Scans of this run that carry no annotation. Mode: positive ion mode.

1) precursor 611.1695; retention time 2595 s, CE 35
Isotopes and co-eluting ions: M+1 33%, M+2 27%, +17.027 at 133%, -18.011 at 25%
mz <- c(195.077, 196.038, 224.157, 236.191, 237.188, 365.252, 366.228, 368.181, 369.279, 397.206, 398.197, 399.217, 436.237, 437.221, 448.147, 449.190, 450.247, 578.295, 579.304, 593.273)
rel <- c(1512, 577, 338, 650, 579, 531, 1258, 624, 986, 4148, 9999, 1261, 658, 1333, 4257, 9813, 1656, 3093, 633, 416)

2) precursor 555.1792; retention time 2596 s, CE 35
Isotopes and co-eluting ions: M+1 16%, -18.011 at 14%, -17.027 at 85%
mz <- c(264.083, 336.690, 355.155, 379.083, 407.386, 411.237, 420.970, 443.246, 457.936, 461.833, 467.155, 468.685, 473.820, 489.783, 490.873, 494.515, 505.821, 509.029, 510.086, 511.060, 514.084, 519.152, 526.484, 530.223, 531.221, 531.930, 533.179, 534.066, 536.167, 537.090, 537.799, 538.400, 539.849, 540.946, 542.962, 548.510)
rel <- c(1340, 1283, 972, 1300, 2345, 1043, 1307, 1245, 3615, 2658, 1489, 3977, 987, 958, 2065, 1321, 3093, 2519, 1268, 2235, 1394, 1694, 2600, 1047, 3491, 1147, 2639, 1471, 3176, 4196, 1063, 9013, 3408, 1313, 9999, 8739)

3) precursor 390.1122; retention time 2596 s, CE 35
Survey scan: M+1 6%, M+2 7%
mz <- c(137.160, 138.050, 159.986, 164.195, 165.117, 178.067, 252.308, 273.197, 283.335, 290.160, 291.974, 298.709, 307.965, 317.870, 320.311, 322.069, 339.316, 340.358, 343.156, 344.208, 346.427, 348.291, 348.958, 357.304, 361.256, 362.225, 363.219, 368.141, 371.329, 372.367, 375.058, 376.132, 377.963, 380.813, 381.721, 387.403)
rel <- c(2583, 1371, 481, 1301, 1478, 2287, 1162, 1225, 1310, 684, 417, 924, 6884, 690, 1257, 1020, 617, 1119, 418, 509, 1222, 1213, 812, 895, 998, 931, 712, 461, 2434, 9999, 3000, 1285, 496, 972, 980, 603)

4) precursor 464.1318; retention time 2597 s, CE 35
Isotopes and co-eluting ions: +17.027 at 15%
mz <- c(151.181, 192.953, 193.994, 195.065, 196.044, 206.972, 208.981, 210.081, 211.101, 223.119, 225.217, 226.950, 259.073, 268.150, 290.279, 294.933, 333.057, 333.937, 338.931, 345.301, 346.815, 356.852, 362.847, 368.277, 372.160, 377.806, 400.748, 412.211, 418.215, 420.955, 421.696, 427.942, 430.505, 445.395, 446.389, 449.025)
rel <- c(369, 1666, 2070, 7499, 788, 1368, 9999, 1274, 1800, 544, 512, 866, 398, 534, 502, 388, 481, 1055, 714, 941, 563, 569, 619, 412, 588, 601, 1246, 437, 826, 386, 614, 458, 380, 4484, 4777, 1924)

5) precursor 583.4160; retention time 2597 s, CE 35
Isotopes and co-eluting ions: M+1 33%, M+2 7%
mz <- c(221.116, 247.189, 377.277, 385.278, 399.411, 425.397, 477.398, 491.316, 565.418)
rel <- c(1097, 314, 417, 363, 568, 1114, 516, 9999, 1113)

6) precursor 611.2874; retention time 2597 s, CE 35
mz <- c(195.116, 196.101, 236.140, 237.186, 337.177, 365.412, 366.249, 367.266, 368.269, 369.333, 397.267, 398.256, 399.298, 436.172, 437.202, 438.228, 448.226, 449.262, 450.263, 578.181, 579.328, 592.324)
rel <- c(1417, 597, 468, 632, 315, 632, 1074, 490, 640, 1131, 4438, 9823, 2101, 776, 1606, 325, 3669, 9999, 2341, 2873, 1188, 379)

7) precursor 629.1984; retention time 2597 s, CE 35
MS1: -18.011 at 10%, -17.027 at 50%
mz <- c(207.003, 208.009, 222.994, 224.155, 267.091, 268.334, 297.077, 298.096, 332.200, 342.374, 355.099, 356.013, 359.298, 371.017, 372.074, 415.202, 416.346, 429.925, 431.975, 436.272, 444.529, 445.882, 512.288, 544.666, 548.295, 549.437, 582.653, 585.111, 592.093, 593.462, 597.342, 610.309, 611.286, 612.337, 612.981, 614.917)
rel <- c(768, 1203, 3859, 825, 1825, 777, 1181, 687, 732, 649, 4626, 3252, 652, 8383, 9999, 720, 787, 1515, 699, 730, 2110, 4460, 586, 904, 700, 1027, 1344, 662, 676, 6181, 593, 5156, 3601, 694, 1581, 712)

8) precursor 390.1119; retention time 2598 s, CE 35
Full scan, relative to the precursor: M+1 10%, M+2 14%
mz <- c(134.170, 137.129, 149.179, 164.096, 165.130, 169.112, 179.971, 192.892, 209.094, 234.126, 273.194, 281.925, 287.328, 290.146, 293.181, 298.169, 299.048, 307.938, 309.728, 321.991, 329.377, 330.313, 343.328, 344.329, 345.709, 349.139, 354.028, 360.745, 363.831, 371.294, 372.296, 374.784, 375.844, 380.399, 381.171, 386.128)
rel <- c(757, 378, 411, 1175, 1217, 325, 366, 370, 436, 334, 615, 454, 515, 1323, 434, 847, 361, 9999, 1098, 972, 462, 693, 577, 795, 402, 729, 361, 488, 1388, 3300, 7382, 2345, 1349, 1756, 2993, 530)

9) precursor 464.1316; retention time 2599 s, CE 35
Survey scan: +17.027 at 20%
mz <- c(191.109, 191.958, 192.957, 194.131, 195.094, 196.098, 197.163, 207.242, 208.223, 209.191, 210.888, 253.070, 266.722, 268.271, 281.245, 285.949, 302.247, 336.033, 349.288, 356.870, 385.355, 392.415, 409.214, 417.506, 418.853, 421.712, 422.375, 427.859, 431.791, 434.933, 436.285, 437.991, 445.351, 446.309, 447.824, 454.408)
rel <- c(784, 1660, 2802, 4001, 9999, 1728, 1199, 656, 2491, 5956, 2340, 501, 746, 468, 684, 718, 383, 951, 457, 485, 382, 828, 679, 680, 385, 545, 404, 493, 773, 1002, 687, 394, 3381, 3454, 1210, 1186)

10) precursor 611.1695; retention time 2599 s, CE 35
mz <- c(174.038, 195.076, 196.194, 236.214, 237.164, 365.210, 366.176, 368.286, 369.242, 397.255, 398.224, 399.305, 436.378, 437.209, 448.182, 449.157, 450.251, 577.642, 578.290, 579.322, 592.322, 593.347)
rel <- c(327, 1405, 678, 646, 394, 539, 1215, 680, 1008, 4089, 9999, 1387, 790, 1146, 4419, 8910, 1677, 369, 3200, 607, 460, 479)

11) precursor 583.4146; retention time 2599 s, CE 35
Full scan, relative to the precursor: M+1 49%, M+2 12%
mz <- c(209.268, 221.222, 377.293, 385.156, 399.438, 425.304, 477.331, 491.374, 565.314)
rel <- c(339, 1119, 424, 413, 609, 1028, 439, 9999, 1511)

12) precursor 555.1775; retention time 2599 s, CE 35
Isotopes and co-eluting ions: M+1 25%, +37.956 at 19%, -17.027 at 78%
mz <- c(294.182, 407.364, 426.483, 427.472, 451.744, 452.776, 453.683, 456.014, 461.761, 469.028, 482.717, 491.487, 497.397, 499.543, 508.173, 510.321, 511.882, 516.897, 518.583, 519.311, 520.467, 521.170, 523.461, 524.710, 527.266, 528.353, 534.621, 536.451, 537.406, 538.353, 539.415, 540.290, 542.920, 544.106, 545.428, 548.486)
rel <- c(1060, 2553, 2905, 3008, 2563, 4653, 1666, 1993, 3178, 1866, 1620, 1462, 1578, 2319, 1033, 2551, 1755, 1367, 1274, 2522, 1996, 1339, 1122, 1209, 1367, 1592, 6371, 5576, 6537, 9999, 3823, 1412, 1322, 1622, 1520, 8373)

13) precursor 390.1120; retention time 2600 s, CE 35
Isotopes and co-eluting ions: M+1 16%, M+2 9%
mz <- c(119.058, 121.988, 137.115, 159.202, 164.127, 165.073, 262.002, 265.176, 279.238, 286.006, 288.028, 288.968, 297.133, 298.141, 302.679, 308.113, 313.855, 318.683, 321.846, 329.270, 330.671, 344.661, 346.091, 348.972, 353.304, 357.153, 359.331, 362.387, 364.341, 371.231, 372.412, 373.182, 375.001, 375.883, 380.702, 385.208)
rel <- c(626, 597, 1546, 665, 2529, 3100, 442, 706, 693, 741, 1388, 529, 1064, 1164, 649, 9999, 400, 857, 974, 710, 1225, 2461, 422, 755, 426, 777, 454, 581, 1346, 4401, 7109, 1116, 2510, 2478, 1378, 857)

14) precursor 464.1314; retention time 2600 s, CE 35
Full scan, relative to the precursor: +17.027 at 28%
mz <- c(178.892, 191.024, 193.036, 194.069, 194.991, 196.029, 207.071, 208.026, 209.038, 210.147, 211.194, 212.092, 226.898, 243.286, 253.186, 282.149, 342.870, 362.748, 372.112, 383.177, 393.302, 406.332, 418.314, 421.176, 427.877, 429.795, 439.149, 440.665, 444.160, 445.419, 446.470, 449.158, 450.113, 452.163, 455.173, 460.714)
rel <- c(499, 504, 3181, 2990, 9999, 679, 1028, 1694, 6249, 1744, 1942, 541, 1697, 666, 696, 805, 599, 518, 552, 464, 502, 572, 2466, 629, 1136, 982, 809, 1221, 866, 4909, 1043, 477, 1212, 1232, 1002, 617)

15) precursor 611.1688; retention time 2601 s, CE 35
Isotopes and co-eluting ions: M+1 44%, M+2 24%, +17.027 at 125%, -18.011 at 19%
mz <- c(174.134, 195.153, 196.173, 236.242, 237.237, 337.278, 365.242, 366.184, 368.172, 369.288, 397.224, 398.275, 399.272, 435.490, 436.389, 437.158, 448.228, 449.229, 450.235, 578.258, 579.316, 592.328, 593.348)
rel <- c(318, 1644, 528, 535, 517, 302, 845, 1373, 643, 910, 4960, 9896, 1496, 452, 793, 1134, 4582, 9999, 1631, 3781, 741, 392, 440)

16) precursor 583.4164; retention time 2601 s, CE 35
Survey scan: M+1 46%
mz <- c(209.101, 221.151, 377.274, 385.222, 399.380, 425.383, 477.306, 491.338, 565.368)
rel <- c(428, 1432, 400, 478, 614, 1034, 364, 9999, 1393)

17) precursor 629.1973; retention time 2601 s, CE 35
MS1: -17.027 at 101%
mz <- c(207.089, 208.122, 223.146, 224.033, 266.969, 268.096, 281.094, 282.171, 296.724, 331.323, 355.087, 356.145, 370.444, 371.179, 372.078, 388.337, 415.461, 438.095, 445.056, 445.904, 466.871, 473.308, 495.718, 515.190, 539.022, 540.942, 547.619, 549.319, 554.341, 582.771, 583.539, 593.056, 593.839, 597.845, 610.496, 611.370)
rel <- c(2065, 638, 3579, 2549, 3618, 2199, 785, 851, 802, 635, 3449, 4030, 1711, 5854, 9999, 895, 605, 906, 2617, 3759, 872, 1218, 1000, 1429, 624, 1538, 1462, 1158, 735, 1656, 668, 3493, 3789, 752, 2954, 4077)

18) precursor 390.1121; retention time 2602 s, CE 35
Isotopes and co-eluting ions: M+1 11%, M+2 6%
mz <- c(137.113, 146.920, 164.056, 165.216, 177.812, 221.952, 231.140, 234.099, 264.272, 266.221, 281.053, 298.000, 301.221, 302.365, 308.122, 311.236, 315.080, 322.095, 342.246, 342.919, 345.247, 346.406, 348.963, 353.201, 353.890, 357.677, 363.692, 369.395, 371.160, 372.320, 373.826, 374.965, 376.196, 379.785, 381.001)
rel <- c(2378, 603, 1083, 2351, 521, 320, 1176, 957, 1341, 366, 474, 637, 463, 579, 9999, 536, 359, 473, 880, 438, 1894, 578, 1095, 1199, 660, 421, 689, 1538, 3305, 6171, 643, 309, 2054, 450, 1983)

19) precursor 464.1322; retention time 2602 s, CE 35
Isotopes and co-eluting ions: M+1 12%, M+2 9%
mz <- c(179.168, 190.195, 193.060, 193.991, 195.101, 196.117, 207.029, 208.130, 209.091, 210.101, 211.042, 212.971, 224.956, 227.073, 227.896, 263.757, 283.134, 324.143, 326.744, 341.846, 351.712, 360.675, 393.364, 402.322, 411.426, 417.737, 421.096, 428.211, 436.213, 441.813, 445.399, 446.405, 447.375, 448.486, 449.164, 455.265)
rel <- c(1091, 712, 5649, 5356, 9262, 752, 2413, 1642, 9999, 1728, 1371, 718, 1165, 1883, 574, 478, 868, 1533, 542, 659, 914, 488, 629, 494, 459, 550, 824, 484, 561, 953, 4438, 3440, 1650, 499, 2436, 633)

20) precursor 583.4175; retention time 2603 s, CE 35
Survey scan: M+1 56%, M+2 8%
mz <- c(221.218, 377.298, 385.326, 399.274, 425.269, 477.416, 491.410, 565.270)
rel <- c(1142, 331, 326, 695, 1086, 392, 9999, 1086)

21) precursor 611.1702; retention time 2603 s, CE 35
mz <- c(195.157, 196.122, 236.093, 365.231, 366.237, 368.151, 369.188, 397.208, 398.286, 399.256, 435.222, 436.166, 437.149, 448.148, 449.200, 450.184, 578.234, 579.276, 592.250, 593.344)
rel <- c(1330, 626, 512, 696, 1348, 532, 878, 3967, 9999, 1355, 352, 752, 1068, 4108, 9364, 1542, 3310, 791, 400, 410)

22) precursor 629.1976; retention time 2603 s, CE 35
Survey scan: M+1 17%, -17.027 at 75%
mz <- c(191.116, 207.108, 223.018, 224.183, 263.181, 266.938, 268.075, 281.291, 318.082, 355.076, 355.952, 370.941, 372.178, 385.322, 386.917, 414.283, 426.201, 444.877, 445.968, 449.243, 466.862, 469.302, 478.036, 493.119, 561.217, 577.957, 583.492, 590.975, 592.505, 593.628, 597.849, 605.457, 610.393, 611.497, 612.458, 619.814)
rel <- c(1246, 2469, 4123, 2182, 892, 921, 1210, 861, 1368, 5244, 5336, 8964, 9999, 857, 940, 1102, 1206, 5078, 5405, 871, 1349, 1427, 868, 1195, 1054, 860, 1285, 1712, 1782, 8876, 1304, 850, 7494, 7778, 845, 1465)

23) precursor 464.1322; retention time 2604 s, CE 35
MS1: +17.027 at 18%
mz <- c(135.116, 190.834, 193.179, 194.172, 195.050, 207.225, 208.120, 209.147, 210.093, 211.208, 212.131, 224.078, 282.112, 288.081, 313.260, 324.758, 332.199, 376.203, 379.387, 403.402, 404.726, 409.281, 418.463, 422.481, 427.431, 428.280, 432.366, 435.226, 436.096, 440.696, 444.733, 445.430, 446.159, 449.152, 454.757, 461.860)
rel <- c(395, 476, 2226, 4650, 6518, 1286, 2195, 9999, 976, 2066, 626, 408, 420, 915, 399, 920, 529, 414, 653, 514, 687, 549, 588, 1044, 478, 1084, 739, 421, 888, 665, 1394, 1661, 2832, 1063, 875, 604)

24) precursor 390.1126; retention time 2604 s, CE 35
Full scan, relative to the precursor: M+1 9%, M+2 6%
mz <- c(118.887, 136.107, 136.958, 137.916, 146.014, 148.196, 164.034, 165.116, 233.858, 268.214, 270.718, 273.267, 277.282, 279.058, 302.203, 308.013, 316.272, 321.966, 324.940, 326.228, 332.397, 334.195, 345.680, 347.205, 348.035, 353.403, 357.274, 358.194, 359.025, 361.762, 366.165, 371.187, 372.388, 374.421, 375.090, 380.762)
rel <- c(432, 409, 1015, 542, 409, 1126, 1999, 1617, 545, 684, 615, 444, 928, 890, 373, 9999, 533, 3327, 930, 384, 894, 701, 1087, 621, 1435, 785, 929, 536, 422, 721, 1279, 2375, 3816, 850, 1599, 1116)

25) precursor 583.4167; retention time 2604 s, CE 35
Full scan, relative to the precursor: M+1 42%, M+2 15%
mz <- c(209.073, 221.117, 385.387, 399.276, 425.402, 477.311, 491.307, 565.401)
rel <- c(494, 1190, 449, 545, 995, 424, 9999, 1223)

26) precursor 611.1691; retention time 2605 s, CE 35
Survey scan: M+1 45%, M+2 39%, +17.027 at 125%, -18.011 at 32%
mz <- c(195.039, 196.127, 236.171, 237.163, 338.295, 365.221, 366.221, 367.323, 368.235, 369.096, 397.205, 398.277, 399.254, 435.263, 436.224, 437.161, 448.224, 449.230, 450.287, 577.650, 578.323, 579.311, 593.174)
rel <- c(1315, 735, 588, 555, 331, 773, 1423, 322, 500, 859, 4926, 9999, 1393, 404, 684, 1306, 4165, 9306, 1597, 451, 3078, 744, 491)

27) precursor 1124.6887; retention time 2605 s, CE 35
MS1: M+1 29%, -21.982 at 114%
mz <- c(994.531, 995.619, 1038.641, 1065.658, 1066.641, 1067.713, 1096.712, 1105.621, 1106.656)
rel <- c(517, 749, 410, 5600, 9999, 467, 398, 1255, 2632)

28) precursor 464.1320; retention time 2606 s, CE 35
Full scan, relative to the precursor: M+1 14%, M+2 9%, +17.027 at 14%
mz <- c(179.012, 193.164, 194.172, 195.126, 196.231, 207.150, 208.208, 209.067, 211.201, 227.116, 239.212, 278.148, 288.202, 292.236, 295.758, 308.365, 321.288, 322.041, 394.776, 399.969, 405.743, 409.092, 416.971, 418.500, 420.235, 421.290, 423.092, 428.118, 432.365, 435.469, 436.285, 445.400, 446.336, 449.045, 455.047, 460.042)
rel <- c(898, 4987, 7836, 8251, 1570, 815, 3029, 9999, 2044, 1195, 823, 652, 648, 816, 693, 1045, 970, 838, 624, 908, 1301, 601, 1193, 2134, 704, 1036, 1038, 2746, 1077, 740, 673, 5131, 7406, 3029, 1169, 779)

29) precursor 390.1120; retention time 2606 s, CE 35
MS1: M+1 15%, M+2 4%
mz <- c(132.969, 137.003, 149.194, 149.966, 206.935, 225.173, 281.181, 282.049, 289.882, 296.931, 297.998, 300.279, 307.972, 318.304, 321.960, 330.914, 341.149, 348.739, 371.871, 373.299, 381.202, 381.965)
rel <- c(340, 579, 831, 1050, 396, 300, 804, 1367, 483, 3510, 9999, 327, 3127, 381, 1030, 444, 304, 392, 2302, 405, 600, 444)

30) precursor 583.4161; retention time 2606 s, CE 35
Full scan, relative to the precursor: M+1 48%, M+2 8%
mz <- c(209.208, 247.073, 377.242, 385.306, 399.373, 425.285, 477.412, 491.357, 565.352)
rel <- c(309, 350, 418, 490, 531, 1015, 468, 9999, 1332)

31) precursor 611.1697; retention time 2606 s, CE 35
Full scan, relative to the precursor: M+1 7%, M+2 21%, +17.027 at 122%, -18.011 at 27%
mz <- c(195.114, 196.078, 236.164, 237.216, 365.229, 366.208, 368.199, 369.141, 397.237, 398.246, 399.368, 435.385, 436.222, 437.234, 448.150, 449.180, 450.219, 578.223, 579.158, 593.286)
rel <- c(1416, 437, 687, 393, 561, 1237, 663, 755, 4074, 9662, 1321, 346, 549, 1177, 4047, 9999, 1794, 3169, 738, 700)

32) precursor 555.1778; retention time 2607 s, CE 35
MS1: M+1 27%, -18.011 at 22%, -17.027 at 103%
mz <- c(369.361, 372.077, 379.243, 399.339, 407.085, 413.405, 419.024, 426.986, 436.952, 451.963, 453.237, 457.742, 461.451, 466.320, 467.675, 482.146, 499.030, 505.277, 505.878, 509.127, 510.708, 519.257, 520.041, 520.662, 526.625, 530.460, 532.824, 533.497, 536.516, 537.734, 538.348, 539.475, 540.193, 543.031, 548.481, 549.984)
rel <- c(1248, 1194, 2126, 1568, 2442, 1094, 1488, 2101, 1328, 2810, 1073, 1445, 1086, 1527, 3029, 3408, 1125, 1200, 1251, 1350, 1152, 2573, 1537, 1811, 2937, 2590, 1835, 1289, 6445, 4692, 8383, 3559, 1384, 4013, 9999, 1111)

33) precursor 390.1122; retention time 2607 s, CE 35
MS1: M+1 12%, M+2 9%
mz <- c(119.129, 137.134, 164.068, 165.095, 178.096, 183.042, 188.016, 209.136, 221.137, 243.270, 265.250, 265.883, 276.104, 298.203, 305.191, 308.089, 310.199, 315.731, 319.291, 343.368, 344.222, 346.108, 347.404, 348.166, 358.431, 362.336, 363.219, 371.386, 372.335, 373.415, 375.188, 376.197, 381.086, 382.393, 383.445, 388.245)
rel <- c(580, 2661, 904, 861, 801, 318, 407, 439, 407, 401, 491, 392, 671, 859, 1119, 9999, 502, 516, 1229, 1579, 464, 1858, 787, 1130, 1615, 301, 457, 2202, 6908, 542, 1023, 934, 1836, 2303, 1345, 805)

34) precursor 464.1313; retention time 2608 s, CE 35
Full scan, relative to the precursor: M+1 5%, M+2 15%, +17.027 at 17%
mz <- c(178.064, 179.011, 194.164, 195.089, 196.220, 207.115, 207.933, 209.121, 210.177, 211.181, 212.021, 226.054, 227.021, 238.085, 245.231, 253.276, 270.241, 327.890, 330.177, 335.899, 351.404, 355.248, 379.468, 391.811, 401.416, 415.431, 417.182, 418.916, 422.888, 427.881, 435.336, 445.363, 447.827, 449.036, 453.097, 454.348)
rel <- c(836, 555, 3464, 9999, 1582, 2578, 3271, 9110, 2297, 904, 895, 621, 448, 514, 565, 751, 478, 612, 809, 1012, 451, 573, 691, 1097, 608, 430, 1125, 878, 426, 1231, 1157, 5595, 969, 1629, 557, 756)

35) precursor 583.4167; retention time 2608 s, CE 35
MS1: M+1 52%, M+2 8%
mz <- c(221.267, 364.372, 377.294, 385.270, 399.321, 425.400, 477.355, 491.321, 565.398)
rel <- c(1083, 319, 469, 355, 511, 926, 394, 9999, 1399)

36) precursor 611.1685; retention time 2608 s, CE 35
mz <- c(174.087, 195.159, 196.200, 236.203, 237.181, 365.188, 366.291, 367.346, 368.200, 369.199, 397.272, 398.288, 399.338, 436.165, 437.198, 448.242, 449.240, 450.274, 578.307, 579.373, 593.223)
rel <- c(363, 1366, 592, 626, 455, 634, 1318, 473, 642, 867, 4560, 9999, 1341, 632, 1323, 4672, 9936, 1703, 3366, 746, 668)

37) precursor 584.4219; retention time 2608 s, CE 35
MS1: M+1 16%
mz <- c(183.185, 209.242, 221.143, 222.218, 223.182, 235.299, 275.212, 285.262, 287.233, 364.349, 375.125, 377.276, 385.227, 391.379, 399.416, 400.285, 403.379, 425.334, 426.320, 443.247, 477.392, 478.409, 491.330, 492.343, 547.528, 565.344, 566.405)
rel <- c(319, 553, 2397, 500, 378, 359, 308, 300, 464, 325, 317, 633, 482, 316, 757, 401, 321, 1689, 553, 390, 777, 468, 9999, 7494, 316, 2971, 1651)

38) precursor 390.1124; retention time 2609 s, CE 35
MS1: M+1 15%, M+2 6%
mz <- c(118.885, 164.087, 165.103, 178.187, 189.212, 206.078, 210.864, 214.064, 223.111, 238.228, 243.213, 255.150, 262.165, 272.184, 287.087, 289.328, 294.319, 297.969, 305.367, 307.964, 311.101, 321.743, 334.655, 346.122, 349.067, 353.103, 358.256, 362.406, 363.015, 367.898, 371.385, 372.366, 374.851, 376.035, 380.748, 382.209)
rel <- c(641, 1351, 644, 698, 1022, 606, 486, 681, 1045, 754, 674, 717, 676, 556, 449, 502, 504, 1433, 824, 9999, 556, 1405, 714, 1459, 658, 565, 942, 521, 555, 1357, 1916, 3908, 3210, 2536, 2580, 704)

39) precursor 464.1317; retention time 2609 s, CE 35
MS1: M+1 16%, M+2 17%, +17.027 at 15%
mz <- c(149.052, 186.215, 192.035, 193.084, 194.090, 195.034, 195.923, 207.088, 209.147, 210.110, 210.958, 213.193, 226.125, 227.025, 286.100, 297.262, 302.237, 318.657, 324.744, 332.270, 338.886, 361.321, 379.345, 383.033, 388.717, 422.896, 427.371, 431.719, 440.774, 444.116, 445.333, 446.309, 449.406, 450.156, 454.467, 457.681)
rel <- c(623, 449, 719, 2946, 1778, 9999, 990, 1366, 7035, 1272, 913, 1007, 500, 478, 407, 763, 469, 716, 1261, 471, 502, 620, 581, 1693, 473, 1107, 783, 1297, 526, 975, 2116, 4035, 593, 850, 2334, 1188)

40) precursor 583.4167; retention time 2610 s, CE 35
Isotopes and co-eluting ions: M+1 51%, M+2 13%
mz <- c(221.162, 364.191, 385.240, 399.388, 425.290, 477.349, 491.334, 565.372)
rel <- c(1011, 340, 452, 532, 993, 444, 9999, 1405)

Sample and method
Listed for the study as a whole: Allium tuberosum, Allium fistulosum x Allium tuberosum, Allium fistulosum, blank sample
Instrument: LTQ-FT (Thermo Fisher Scientific)
Run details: organism: Allium fistulosum; tissue: leaf; cultivar: Nissatonegi
Dataset: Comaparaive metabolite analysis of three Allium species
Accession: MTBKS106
